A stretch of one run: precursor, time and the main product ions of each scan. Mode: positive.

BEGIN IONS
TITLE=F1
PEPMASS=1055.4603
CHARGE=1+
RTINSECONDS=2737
327.1130 14
355.1073 33
367.1075 10
371.1026 100
382.0944 10
383.1027 77
395.1038 13
421.1558 15
423.1706 11
438.1586 41
439.1659 49
451.1664 32
465.1820 10
507.2288 35
END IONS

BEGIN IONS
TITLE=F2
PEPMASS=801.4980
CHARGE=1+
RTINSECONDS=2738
109.1017 5
209.1153 18
243.1205 47
297.1312 3
395.2409 69
396.2426 4
429.2466 100
430.2500 4
581.3661 26
615.3706 21
616.3789 4
647.2184 4
735.4147 3
801.4979 15
END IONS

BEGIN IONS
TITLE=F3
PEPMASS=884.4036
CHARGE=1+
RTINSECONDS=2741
306.1245 6
321.1473 39
336.1705 100
337.1740 6
355.1077 8
371.1028 25
383.1030 25
395.1033 8
421.1564 5
433.1566 5
438.1585 15
439.1661 23
451.1667 11
507.2285 16
END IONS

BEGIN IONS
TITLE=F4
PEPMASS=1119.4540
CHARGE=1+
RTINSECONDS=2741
371.1028 7
372.1053 9
383.1025 9
384.1061 10
439.1648 12
440.1677 11
441.1727 10
460.1407 100
461.1460 27
473.1485 10
508.2320 9
509.2347 8
529.2106 46
530.2133 7
END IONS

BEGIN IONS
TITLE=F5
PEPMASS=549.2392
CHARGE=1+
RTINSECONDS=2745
69.0707 21
327.1126 17
355.1074 36
371.1025 100
372.1059 16
383.1026 75
384.1065 13
420.1477 11
421.1546 15
438.1582 39
439.1653 42
451.1658 22
465.1819 13
507.2285 18
END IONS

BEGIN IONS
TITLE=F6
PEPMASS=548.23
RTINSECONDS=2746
69.0706 19
327.1125 15
355.1072 40
371.1020 100
382.0947 11
383.1023 74
395.1027 11
420.1469 10
421.1547 15
438.1576 39
439.1653 34
451.1653 22
465.1812 14
507.2279 19
END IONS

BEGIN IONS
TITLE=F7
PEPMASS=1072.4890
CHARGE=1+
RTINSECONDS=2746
355.1075 29
371.1025 96
383.1029 100
395.1036 22
421.1555 26
423.1714 16
433.1559 18
438.1585 60
439.1660 99
440.1697 15
451.1665 63
465.1823 25
507.2287 93
508.2320 20
END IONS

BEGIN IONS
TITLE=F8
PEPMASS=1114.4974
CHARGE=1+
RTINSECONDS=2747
355.1074 28
371.1024 85
383.1027 97
395.1032 21
420.1477 16
421.1554 28
423.1712 14
433.1556 19
438.1583 54
439.1659 98
451.1661 71
465.1819 25
507.2284 100
508.2319 14
END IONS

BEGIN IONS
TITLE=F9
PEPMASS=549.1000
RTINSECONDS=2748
69.0706 20
327.1125 15
355.1074 38
371.1023 100
383.1024 72
395.1032 11
397.1181 10
420.1472 11
421.1550 16
438.1581 41
439.1655 38
451.1658 23
465.1814 14
507.2279 16
END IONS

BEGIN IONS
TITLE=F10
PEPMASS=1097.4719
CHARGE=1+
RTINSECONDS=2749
355.1074 33
371.1024 100
383.1028 93
395.1034 17
397.1185 12
420.1478 13
421.1552 23
423.1712 12
433.1555 15
438.1584 55
439.1659 69
451.1662 49
465.1820 23
507.2285 61
END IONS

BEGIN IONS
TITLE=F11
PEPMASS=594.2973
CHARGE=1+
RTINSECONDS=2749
69.0707 18
355.1073 32
371.1026 100
372.1061 16
383.1026 87
384.1064 14
395.1032 18
421.1551 21
433.1555 15
438.1584 42
439.1656 59
451.1661 37
465.1816 16
507.2281 40
END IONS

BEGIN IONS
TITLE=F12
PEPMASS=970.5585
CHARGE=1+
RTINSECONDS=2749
355.1070 22
371.1025 68
372.1061 17
383.1028 92
384.1062 17
395.1035 21
421.1546 22
438.1580 47
439.1654 100
440.1693 18
451.1666 62
465.1815 20
507.2284 96
508.2314 30
END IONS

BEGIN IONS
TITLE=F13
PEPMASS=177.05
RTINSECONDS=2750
59.0500 77
95.0861 4
121.1015 6
149.0236 100
150.0268 4
END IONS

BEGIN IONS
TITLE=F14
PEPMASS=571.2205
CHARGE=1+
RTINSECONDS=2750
72.0816 10
272.2016 9
273.2048 12
344.2423 5
363.0739 5
372.2366 6
392.0763 7
405.0859 6
432.1460 4
442.1302 5
460.1403 100
461.1451 29
473.1492 9
529.2098 12
END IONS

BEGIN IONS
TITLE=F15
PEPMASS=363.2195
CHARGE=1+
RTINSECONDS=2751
55.0187 7
57.0708 23
69.0707 24
71.0863 21
73.0292 79
77.0063 4
85.1018 13
97.0653 5
99.0446 3
105.0010 100
123.0807 3
177.0218 13
END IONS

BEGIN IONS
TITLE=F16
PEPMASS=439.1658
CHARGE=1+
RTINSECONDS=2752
69.0707 18
105.0340 8
327.1126 26
343.1070 18
355.1076 23
369.0870 10
370.0938 15
371.1026 100
372.1057 14
383.1027 24
384.1071 5
397.1187 10
421.1554 5
439.1654 14
END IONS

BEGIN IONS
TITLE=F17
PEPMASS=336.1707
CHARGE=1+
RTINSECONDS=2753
69.0707 4
252.1134 16
265.0850 4
266.0927 8
267.1005 5
268.1084 7
280.1083 100
281.1119 9
293.1523 6
306.1240 26
308.1758 4
321.1473 65
322.1506 8
336.1705 68
END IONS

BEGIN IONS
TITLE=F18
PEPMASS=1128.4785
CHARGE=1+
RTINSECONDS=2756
371.1025 9
383.1026 7
435.1346 7
439.1657 8
451.1661 5
452.1381 6
453.1452 7
463.1661 7
507.2284 16
521.2078 8
549.2388 100
550.2421 35
551.2455 7
1115.4984 5
END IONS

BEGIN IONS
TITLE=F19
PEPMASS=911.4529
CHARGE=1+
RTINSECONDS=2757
69.0707 15
355.1080 32
371.1024 100
382.0950 14
383.1026 100
395.1028 23
397.1186 13
421.1550 29
423.1711 14
438.1580 49
439.1657 73
451.1657 51
465.1828 17
507.2278 66
END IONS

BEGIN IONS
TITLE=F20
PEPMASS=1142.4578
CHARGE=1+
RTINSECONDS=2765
407.1397 47
419.1399 32
423.1347 30
434.1266 46
435.1350 97
449.1502 31
452.1374 100
453.1445 95
463.1662 75
465.1450 53
503.1971 38
505.1753 26
519.1918 28
521.2076 97
END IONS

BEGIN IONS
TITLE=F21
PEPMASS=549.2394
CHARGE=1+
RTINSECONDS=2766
69.0707 25
327.1126 18
355.1075 39
371.1025 100
372.1060 16
383.1027 80
384.1062 13
397.1182 12
421.1548 16
438.1581 43
439.1655 43
451.1658 22
465.1819 15
507.2280 20
END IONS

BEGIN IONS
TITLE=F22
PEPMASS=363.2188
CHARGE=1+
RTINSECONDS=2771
57.0708 20
71.0863 22
73.0292 79
77.0063 4
85.1019 15
105.0010 100
177.0218 14
END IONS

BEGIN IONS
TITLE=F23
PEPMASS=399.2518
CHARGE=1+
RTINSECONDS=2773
55.0552 29
57.0708 60
59.0501 9
83.0863 35
98.9848 36
101.0967 23
105.0340 14
125.0001 10
143.0107 34
199.0733 100
249.0664 3
299.1622 9
END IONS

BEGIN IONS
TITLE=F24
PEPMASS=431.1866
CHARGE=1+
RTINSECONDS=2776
109.1016 4
147.0442 16
199.0755 7
227.0703 6
291.1384 9
319.1325 8
347.1276 8
349.1461 5
360.0989 10
363.1231 4
367.1561 4
375.1227 100
376.1261 12
431.1865 11
END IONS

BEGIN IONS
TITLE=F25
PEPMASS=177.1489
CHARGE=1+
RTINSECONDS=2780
59.0500 79
95.0861 3
107.0861 4
121.1016 6
149.0236 100
150.0269 6
END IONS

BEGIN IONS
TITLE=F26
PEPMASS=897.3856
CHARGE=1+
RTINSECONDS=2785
69.0707 9
163.0392 3
325.0705 100
326.0740 9
337.0704 24
375.1226 7
381.1334 70
382.1371 9
393.1336 67
394.1367 8
449.1960 8
END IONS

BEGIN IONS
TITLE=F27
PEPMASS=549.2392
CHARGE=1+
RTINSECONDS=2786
69.0707 20
327.1129 14
355.1080 36
371.1028 100
382.0950 12
383.1030 73
420.1482 12
421.1557 18
433.1554 10
438.1587 38
439.1658 40
451.1662 22
465.1825 11
507.2285 15
END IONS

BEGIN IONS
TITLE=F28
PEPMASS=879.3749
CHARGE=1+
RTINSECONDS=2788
69.0707 9
147.0443 6
325.0706 100
326.0746 8
337.0702 28
375.1228 48
376.1259 5
381.1335 84
382.1360 6
393.1336 60
394.1388 7
431.1872 18
449.1976 6
END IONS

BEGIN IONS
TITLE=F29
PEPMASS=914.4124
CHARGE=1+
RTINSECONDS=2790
69.0706 6
210.0761 4
325.0702 84
326.0738 7
337.0701 22
381.1330 100
382.1365 10
393.1333 87
394.1366 9
449.1965 20
END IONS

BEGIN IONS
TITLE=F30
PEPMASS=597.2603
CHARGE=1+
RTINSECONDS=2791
170.0965 9
173.0963 30
184.1122 100
185.1157 7
212.1071 79
213.1104 6
224.1071 5
228.0653 7
END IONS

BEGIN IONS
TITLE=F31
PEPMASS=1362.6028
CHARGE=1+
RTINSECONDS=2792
325.0705 72
326.0739 6
337.0699 19
381.1331 99
382.1366 9
393.1336 100
394.1372 10
449.1969 38
450.2007 5
END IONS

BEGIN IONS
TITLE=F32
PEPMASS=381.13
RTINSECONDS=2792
105.0340 100
134.0602 37
147.0442 9
249.0660 92
313.0706 3
325.0704 24
326.0739 4
338.1286 5
364.1078 13
END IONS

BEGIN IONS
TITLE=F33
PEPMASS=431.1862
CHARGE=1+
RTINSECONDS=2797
147.0441 12
199.0755 5
201.0911 4
227.0703 5
291.1379 6
319.1327 5
347.1272 7
360.0989 8
363.1223 3
375.1222 100
376.1260 11
431.1861 11
END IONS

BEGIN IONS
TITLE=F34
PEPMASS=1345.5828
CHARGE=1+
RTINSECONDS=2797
147.0443 5
163.0392 4
325.0704 89
326.0740 10
337.0703 22
375.1227 8
381.1331 100
382.1367 16
393.1335 90
394.1368 16
431.1865 8
449.1968 25
450.2000 5
END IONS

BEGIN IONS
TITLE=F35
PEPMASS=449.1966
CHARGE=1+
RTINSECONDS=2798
69.0707 15
147.0442 10
163.0391 7
189.0185 5
325.0706 100
326.0741 9
337.0705 18
381.1334 24
393.1336 14
END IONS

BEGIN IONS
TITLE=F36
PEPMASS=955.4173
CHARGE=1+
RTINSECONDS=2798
69.0707 12
327.1123 12
355.1071 28
367.1072 10
371.1022 100
383.1023 67
420.1467 9
421.1550 13
423.1717 9
433.1553 10
438.1581 42
439.1652 36
451.1658 22
507.2277 21
END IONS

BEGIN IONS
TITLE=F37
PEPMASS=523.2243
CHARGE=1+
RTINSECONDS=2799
69.0707 10
104.1075 5
144.0446 100
184.0735 22
184.1125 9
212.1073 36
226.0500 27
242.0448 8
270.0399 12
341.0920 8
371.1028 5
386.0899 15
387.0972 9
436.1425 6
END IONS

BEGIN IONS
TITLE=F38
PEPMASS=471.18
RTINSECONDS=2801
120.0448 35
146.0239 7
184.1123 10
185.1157 7
188.1072 6
212.1071 9
213.1109 9
239.0818 100
239.1174 5
385.3099 3
END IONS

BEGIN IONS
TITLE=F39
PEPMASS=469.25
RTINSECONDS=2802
170.0966 8
184.1122 98
185.1158 6
196.1125 4
198.1278 11
212.1071 100
213.1105 8
END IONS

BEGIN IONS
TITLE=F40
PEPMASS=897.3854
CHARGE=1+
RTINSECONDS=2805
69.0707 8
147.0442 4
163.0392 4
189.0186 3
325.0707 100
326.0742 8
337.0706 23
381.1334 71
382.1369 7
393.1337 58
394.1373 7
449.1970 8
END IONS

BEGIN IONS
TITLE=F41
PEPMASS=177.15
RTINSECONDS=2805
59.0500 85
95.0861 3
107.0860 4
121.1016 6
149.0236 100
150.0269 7
END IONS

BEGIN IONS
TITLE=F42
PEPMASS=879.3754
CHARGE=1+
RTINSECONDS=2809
69.0707 13
147.0443 5
325.0705 100
326.0738 7
337.0703 23
375.1228 43
376.1271 3
381.1333 73
382.1372 5
393.1335 58
394.1360 7
431.1867 19
449.1974 5
END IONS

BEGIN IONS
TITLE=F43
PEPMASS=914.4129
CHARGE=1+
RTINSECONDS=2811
69.0707 6
210.0762 5
325.0706 90
326.0738 6
337.0703 22
381.1334 100
382.1366 8
393.1336 90
394.1372 8
449.1968 20
END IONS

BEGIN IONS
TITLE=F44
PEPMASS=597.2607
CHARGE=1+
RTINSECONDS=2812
170.0967 10
173.0965 11
184.1124 100
185.1158 7
191.1068 8
212.1073 79
213.1108 8
224.1074 3
228.0658 7
244.1338 3
END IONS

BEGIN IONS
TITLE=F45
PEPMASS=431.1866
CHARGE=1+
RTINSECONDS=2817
69.0707 6
147.0443 13
199.0757 5
201.0913 4
227.0706 4
291.1383 7
319.1328 5
345.1123 4
347.1273 7
360.0994 10
363.1227 10
375.1230 100
376.1266 14
431.1865 10
END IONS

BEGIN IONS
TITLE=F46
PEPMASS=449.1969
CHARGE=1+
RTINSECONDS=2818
69.0707 16
147.0443 10
163.0392 6
189.0185 5
313.0708 3
325.0708 100
326.0742 11
337.0706 19
381.1337 24
382.1371 3
393.1339 15
END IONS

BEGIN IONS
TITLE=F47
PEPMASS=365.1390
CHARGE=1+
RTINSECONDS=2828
69.0707 4
121.0651 6
147.0443 36
161.0235 6
297.0761 3
309.0760 100
310.0793 11
365.1386 7
END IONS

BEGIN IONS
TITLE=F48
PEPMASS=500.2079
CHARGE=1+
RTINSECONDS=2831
69.0707 8
97.0654 3
132.0446 5
175.1122 4
190.0500 4
290.0818 4
317.0677 3
318.0761 33
319.0795 5
335.0780 6
346.0712 9
363.0735 100
364.0788 20
386.1393 5
END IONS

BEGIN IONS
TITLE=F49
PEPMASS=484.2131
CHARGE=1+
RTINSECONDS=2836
69.0707 34
97.0653 4
231.0293 7
304.0968 21
318.0763 6
320.0916 24
330.0761 8
332.0914 29
347.0785 9
348.0862 100
349.0899 13
360.0862 24
415.1420 7
416.1491 6
END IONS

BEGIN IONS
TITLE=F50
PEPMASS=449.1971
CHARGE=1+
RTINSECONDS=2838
69.0707 16
147.0443 9
163.0392 6
189.0186 4
325.0709 100
326.0742 10
337.0707 18
381.1337 24
382.1376 3
393.1340 14
END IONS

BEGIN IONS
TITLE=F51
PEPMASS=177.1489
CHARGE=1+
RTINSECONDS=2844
59.0500 78
95.0861 3
107.0860 4
121.1015 7
149.0235 100
150.0268 6
END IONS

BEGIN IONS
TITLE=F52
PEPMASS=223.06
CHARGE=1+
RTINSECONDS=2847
113.9640 18
141.9587 23
149.0234 100
150.0268 4
159.9692 5
177.0547 13
END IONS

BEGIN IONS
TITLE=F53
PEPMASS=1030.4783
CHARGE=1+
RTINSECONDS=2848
104.1075 25
184.0736 34
327.1132 8
343.1074 7
355.1075 22
370.0949 6
371.1026 100
372.1059 9
383.1028 54
421.1555 10
438.1586 17
439.1660 34
451.1663 8
507.2288 18
END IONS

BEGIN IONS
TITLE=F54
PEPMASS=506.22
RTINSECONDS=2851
69.0707 13
327.1128 18
342.0999 4
343.1077 10
355.1076 25
370.0947 10
371.1019 100
383.1028 30
421.1554 5
438.1584 8
439.1663 11
END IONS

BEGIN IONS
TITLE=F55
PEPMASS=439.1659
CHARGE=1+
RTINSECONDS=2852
69.0343 8
69.0707 15
177.0189 6
309.0759 22
327.1128 20
339.0865 9
343.1074 20
355.1073 13
370.0947 8
371.1028 100
372.1059 14
383.0761 9
383.1030 14
439.1667 10
END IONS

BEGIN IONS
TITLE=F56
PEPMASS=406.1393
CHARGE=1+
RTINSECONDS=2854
73.0476 3
149.0451 28
167.0556 14
223.0639 100
224.0635 8
225.0431 33
227.0224 8
281.0513 19
285.0099 4
299.0619 40
300.0623 5
END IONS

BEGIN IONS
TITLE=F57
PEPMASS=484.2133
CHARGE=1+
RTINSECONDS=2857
69.0707 31
231.0293 6
287.2008 15
304.0972 19
318.0766 5
320.0920 20
330.0764 7
332.0917 27
347.0788 8
348.0866 100
349.0905 12
360.0867 21
415.1424 6
416.1495 7
END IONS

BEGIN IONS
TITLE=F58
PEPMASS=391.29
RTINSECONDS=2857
57.0708 4
71.0864 6
149.0237 100
149.0452 7
150.0270 4
151.0421 4
223.0641 12
224.0638 5
225.0433 8
225.0611 13
226.0430 4
227.0397 9
283.0478 5
301.0589 10
END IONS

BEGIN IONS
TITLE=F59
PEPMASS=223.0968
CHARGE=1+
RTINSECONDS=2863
113.9641 12
141.9588 14
149.0235 100
150.0269 4
159.9694 4
177.0549 9
END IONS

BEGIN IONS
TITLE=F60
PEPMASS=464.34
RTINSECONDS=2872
187.0757 15
217.0863 21
218.0896 11
243.0656 33
244.0690 21
323.2733 17
351.2683 37
369.2789 20
403.1183 45
404.1218 100
405.1246 16
445.1655 16
446.1690 60
447.1717 10
END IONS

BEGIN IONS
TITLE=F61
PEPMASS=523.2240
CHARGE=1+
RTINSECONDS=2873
69.0707 8
104.1076 8
184.0738 14
256.0610 7
293.2477 8
311.2582 5
341.0924 15
371.1025 7
385.0827 19
386.0901 100
387.0958 19
398.0903 7
409.1555 5
437.1503 5
END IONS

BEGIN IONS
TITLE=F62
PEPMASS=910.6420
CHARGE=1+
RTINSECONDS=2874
81.0706 8
95.0862 4
137.1327 4
149.1327 4
175.1119 5
287.2007 5
295.2059 5
313.2166 6
323.2734 35
351.2681 84
352.2713 9
369.2787 100
370.2822 9
445.1650 5
END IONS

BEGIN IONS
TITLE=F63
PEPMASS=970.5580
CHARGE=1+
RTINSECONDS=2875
327.1134 7
355.1076 26
371.1028 100
372.1064 11
383.1030 65
384.1066 8
395.1025 7
421.1556 10
438.1585 23
439.1666 47
445.1671 9
451.1666 18
465.1824 8
507.2287 30
END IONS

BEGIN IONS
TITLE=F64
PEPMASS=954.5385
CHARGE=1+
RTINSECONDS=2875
69.0707 9
323.0916 19
351.2680 6
367.0813 37
369.2798 6
371.1031 10
383.1029 9
391.1543 14
403.1187 11
423.1451 34
435.1451 100
436.1485 11
445.1656 8
491.2080 5
END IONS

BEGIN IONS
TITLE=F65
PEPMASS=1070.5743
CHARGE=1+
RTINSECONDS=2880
391.1081 56
421.1551 40
423.0991 41
433.1558 83
441.1096 31
455.1250 71
467.1247 100
491.1610 50
496.1637 79
497.1718 37
509.1356 47
509.1729 41
523.1870 85
565.1978 35
END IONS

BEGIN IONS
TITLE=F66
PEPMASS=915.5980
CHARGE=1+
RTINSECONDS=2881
323.2731 7
347.2712 31
351.2680 21
352.2715 10
353.2752 8
369.2786 13
370.2823 12
371.2854 12
372.2886 5
391.2611 100
392.2645 8
451.2831 13
469.2936 87
470.2972 7
END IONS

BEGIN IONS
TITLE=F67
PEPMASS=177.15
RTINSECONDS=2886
59.0500 87
95.0861 4
107.0860 4
121.1015 7
149.0235 100
150.0268 6
END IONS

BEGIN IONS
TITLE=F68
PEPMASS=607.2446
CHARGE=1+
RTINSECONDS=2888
365.0924 40
379.1078 67
391.1083 100
405.1599 32
415.1451 32
420.1474 58
421.1552 72
423.0984 66
428.1014 36
433.1558 85
455.1247 70
467.1250 87
496.1641 85
523.1870 67
END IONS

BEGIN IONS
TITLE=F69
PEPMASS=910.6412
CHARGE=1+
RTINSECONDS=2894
81.0706 8
135.1171 4
137.1327 5
149.1327 4
175.1120 5
175.1483 4
287.2009 5
295.2060 4
313.2163 6
323.2732 32
351.2679 82
352.2714 9
369.2785 100
370.2820 9
END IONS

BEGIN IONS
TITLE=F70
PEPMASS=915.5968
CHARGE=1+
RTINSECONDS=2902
323.2738 5
347.2706 25
351.2681 15
352.2715 6
353.2754 7
369.2790 15
370.2827 8
371.2859 7
372.2897 5
391.2613 100
392.2657 6
451.2833 7
469.2939 82
470.2971 6
END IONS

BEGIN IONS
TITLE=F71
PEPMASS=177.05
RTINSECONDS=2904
59.0500 80
95.0861 4
107.0860 4
121.1015 7
149.0235 100
150.0267 5
END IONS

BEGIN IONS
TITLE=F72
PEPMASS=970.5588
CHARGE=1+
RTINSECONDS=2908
69.0707 9
343.1077 8
355.1072 28
371.1025 100
372.1050 9
383.1028 78
395.1039 11
421.1547 12
423.1718 12
438.1585 38
439.1662 51
451.1661 26
465.1816 9
507.2287 43
END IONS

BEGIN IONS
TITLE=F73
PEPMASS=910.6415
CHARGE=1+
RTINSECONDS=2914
81.0706 8
135.1171 4
137.1327 4
175.1121 5
287.2008 5
295.2059 4
309.2215 5
313.2162 5
323.2733 35
333.2574 4
351.2679 85
352.2716 10
369.2786 100
370.2822 11
END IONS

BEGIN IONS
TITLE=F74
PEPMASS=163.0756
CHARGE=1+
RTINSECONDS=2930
55.0552 11
57.0708 25
73.0656 4
83.0863 9
89.0604 54
101.0967 4
105.0340 100
106.0374 3
107.0708 10
107.0860 5
121.1017 4
145.0651 6
145.1013 3
163.0756 57
END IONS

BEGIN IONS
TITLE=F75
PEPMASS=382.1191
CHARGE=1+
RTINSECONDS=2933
95.0498 3
105.0340 100
106.0373 3
134.0603 38
249.0662 83
250.0696 8
338.1285 4
364.1082 12
382.1189 29
END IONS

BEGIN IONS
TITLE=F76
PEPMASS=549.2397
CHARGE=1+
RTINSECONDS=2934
69.0706 10
327.1129 10
343.1072 7
355.1074 23
370.0945 8
371.1023 100
372.1056 13
383.1026 40
384.1058 5
397.1187 5
421.1553 8
438.1582 13
439.1656 23
507.2285 5
END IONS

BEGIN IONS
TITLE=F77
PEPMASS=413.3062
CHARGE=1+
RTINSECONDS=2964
81.0706 21
95.0862 26
133.1015 16
145.1014 15
147.1171 16
159.1171 15
175.1484 15
177.1640 14
201.1641 16
279.2110 17
311.2734 16
335.2732 100
336.2767 18
353.2839 49
END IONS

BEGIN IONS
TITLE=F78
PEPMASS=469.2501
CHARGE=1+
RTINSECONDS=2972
170.0966 8
184.1124 88
185.1159 6
212.1073 100
213.1108 10
END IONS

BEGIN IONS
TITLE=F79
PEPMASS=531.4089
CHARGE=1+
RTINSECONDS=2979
57.0708 13
59.0613 4
69.0706 6
71.0863 11
73.0292 14
77.0064 6
83.0862 4
85.1019 7
97.0655 5
97.1018 5
105.0010 100
105.0703 11
123.0809 5
198.1280 8
END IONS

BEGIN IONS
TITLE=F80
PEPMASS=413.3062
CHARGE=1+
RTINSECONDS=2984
69.0707 19
81.0706 33
95.0862 37
109.1017 29
123.1172 20
131.0859 19
133.1014 22
145.1015 20
147.1170 25
159.1171 19
279.2112 17
335.2733 100
336.2757 17
353.2841 54
END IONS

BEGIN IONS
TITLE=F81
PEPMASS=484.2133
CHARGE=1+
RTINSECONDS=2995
69.0707 11
81.0705 4
231.0292 8
319.0837 4
320.0917 23
330.0754 7
332.0913 4
348.0862 100
349.0897 12
360.0861 4
END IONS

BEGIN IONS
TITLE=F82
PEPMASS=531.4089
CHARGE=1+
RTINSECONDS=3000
57.0708 12
59.0613 4
69.0707 5
71.0863 9
73.0292 18
77.0063 5
85.1019 7
97.0654 4
97.1019 5
105.0010 100
109.1017 4
123.0808 4
198.1280 61
199.1314 7
END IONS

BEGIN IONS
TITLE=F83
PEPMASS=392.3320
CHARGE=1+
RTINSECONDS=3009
57.0707 4
69.0707 4
71.0863 6
95.0862 3
97.0654 4
99.0445 2
109.1016 2
123.0807 3
149.0235 79
150.0269 13
172.1123 4
174.1280 3
392.3315 100
END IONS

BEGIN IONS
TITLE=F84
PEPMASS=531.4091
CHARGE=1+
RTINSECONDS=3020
57.0708 13
59.0613 4
69.0707 7
71.0864 10
73.0292 18
77.0064 6
83.0862 3
85.1019 8
97.0655 5
97.1019 5
105.0010 100
123.0806 5
198.1281 36
199.1314 5
END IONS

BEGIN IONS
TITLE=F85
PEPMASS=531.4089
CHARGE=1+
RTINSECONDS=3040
57.0708 14
59.0613 3
69.0707 8
71.0864 11
73.0292 18
77.0064 6
83.0862 3
85.1019 6
97.0655 5
97.1019 5
105.0011 100
123.0809 5
END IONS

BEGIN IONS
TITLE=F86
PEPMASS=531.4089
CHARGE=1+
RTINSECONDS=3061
55.0187 3
57.0708 10
59.0613 3
69.0707 6
71.0864 12
73.0292 15
77.0063 5
83.0862 3
85.1018 7
95.0861 4
97.0656 5
97.1018 7
105.0010 100
END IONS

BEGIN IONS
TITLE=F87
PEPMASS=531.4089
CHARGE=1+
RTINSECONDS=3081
57.0707 14
59.0612 4
69.0706 6
71.0863 11
73.0291 19
77.0062 5
85.1019 9
97.0654 4
97.1018 5
105.0009 100
123.0807 4
END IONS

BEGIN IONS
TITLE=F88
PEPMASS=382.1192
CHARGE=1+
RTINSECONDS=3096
95.0497 4
105.0340 100
106.0373 4
134.0603 40
249.0661 89
250.0697 8
338.1285 5
364.1080 11
382.1189 29
END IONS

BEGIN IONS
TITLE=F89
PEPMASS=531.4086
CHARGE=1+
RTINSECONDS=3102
57.0708 11
69.0707 6
71.0863 11
73.0292 16
77.0063 5
83.0862 3
85.1018 8
97.1017 4
105.0010 100
END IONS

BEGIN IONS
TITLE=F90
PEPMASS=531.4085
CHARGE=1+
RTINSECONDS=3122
57.0708 13
69.0707 6
71.0863 11
73.0292 16
77.0063 7
85.1018 6
97.0653 3
97.1018 5
105.0010 100
END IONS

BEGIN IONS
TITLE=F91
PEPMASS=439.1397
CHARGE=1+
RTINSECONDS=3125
69.0707 6
105.0340 3
121.0652 8
147.0443 51
163.0392 7
235.0240 13
299.0912 4
327.0876 4
355.0811 3
371.0759 3
371.1031 3
383.0763 100
384.0800 10
439.1391 4
END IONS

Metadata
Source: Aspergillus terreus
MS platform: Q Exactive
Study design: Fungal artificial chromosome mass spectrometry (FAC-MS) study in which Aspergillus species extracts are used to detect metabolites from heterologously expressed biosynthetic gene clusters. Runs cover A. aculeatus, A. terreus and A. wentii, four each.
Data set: FAC-MS A terreus
